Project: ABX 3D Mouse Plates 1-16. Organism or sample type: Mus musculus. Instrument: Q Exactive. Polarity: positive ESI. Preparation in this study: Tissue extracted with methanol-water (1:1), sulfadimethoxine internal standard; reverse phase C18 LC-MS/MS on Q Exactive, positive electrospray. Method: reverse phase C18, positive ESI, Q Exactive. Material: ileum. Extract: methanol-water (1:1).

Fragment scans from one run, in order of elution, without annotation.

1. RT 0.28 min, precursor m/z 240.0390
74.0063 17
74.0240 64
120.0116 139
122.0272 78
151.9838 169
153.9995 17
166.0022 113
184.0128 401
185.0140 28
192.0180 17
210.0287 37
222.0284 35
223.0123 21
240.0391 999

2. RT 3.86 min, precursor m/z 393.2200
203.1523 52
289.9945 54
375.2161 999
376.2198 111

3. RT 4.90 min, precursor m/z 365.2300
59.9437 17
71.8772 21
126.0534 77
138.0557 246
168.0666 91
185.9821 21
240.2336 34
262.2155 91
307.2717 31
332.7627 17
365.2317 999

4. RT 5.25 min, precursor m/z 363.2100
79.8784 13
90.9718 13
95.0876 13
185.9254 15
239.1264 107
275.1623 67
306.6857 15
363.2154 999

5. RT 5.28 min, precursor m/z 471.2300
143.9684 56
213.0793 67
229.0752 999
247.0859 384
251.0958 101
255.0900 102
267.0907 63
269.1068 622
285.1021 376
287.1172 97
312.0779 54
333.1746 260
351.1850 564
369.1960 548

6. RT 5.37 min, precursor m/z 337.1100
50.9587 22
56.0518 25
60.0613 22
205.1041 28
226.0022 31
259.9159 32
262.8826 35
269.1375 45
337.1056 999

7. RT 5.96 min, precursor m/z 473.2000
136.9314 55
154.9419 117
172.9521 287
184.0744 46
190.9642 75
194.7707 34
210.9681 246
228.9790 231
319.1941 238
337.2053 263
385.8330 36
405.0133 32
455.1862 317
473.1982 999

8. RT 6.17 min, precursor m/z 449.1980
61.9520 10
136.9311 132
154.9419 444
172.9527 749
190.9631 237
192.9572 26
210.9683 391
228.9789 399
246.9898 100
313.2060 73
331.2171 19
393.1724 87
431.1867 115
449.1988 999

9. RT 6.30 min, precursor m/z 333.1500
55.9349 82
90.9480 115
165.0006 86
183.9821 51
201.0369 87
215.0518 110
227.0523 120
275.0728 53
281.0991 172
283.1148 309
285.1303 119
329.1197 235
331.1359 669
333.1519 999

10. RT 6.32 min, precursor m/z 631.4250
67.0547 14
79.0545 15
81.0702 19
86.0967 23
149.1339 11
163.1466 11
253.7355 12
317.1792 398
318.1837 16
335.1899 999
336.1938 79
353.2006 196
358.2055 19
573.5932 14

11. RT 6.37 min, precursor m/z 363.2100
127.9928 62
184.0741 114
239.1262 114
339.2255 71
363.2136 999

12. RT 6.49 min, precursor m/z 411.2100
84.9600 302
215.0964 96
229.0736 65
243.0905 464
257.1060 102
283.1225 112
333.1743 561
347.1905 236
351.1859 673
365.1999 876
369.1990 73
383.2119 227
393.1964 999
411.2076 507
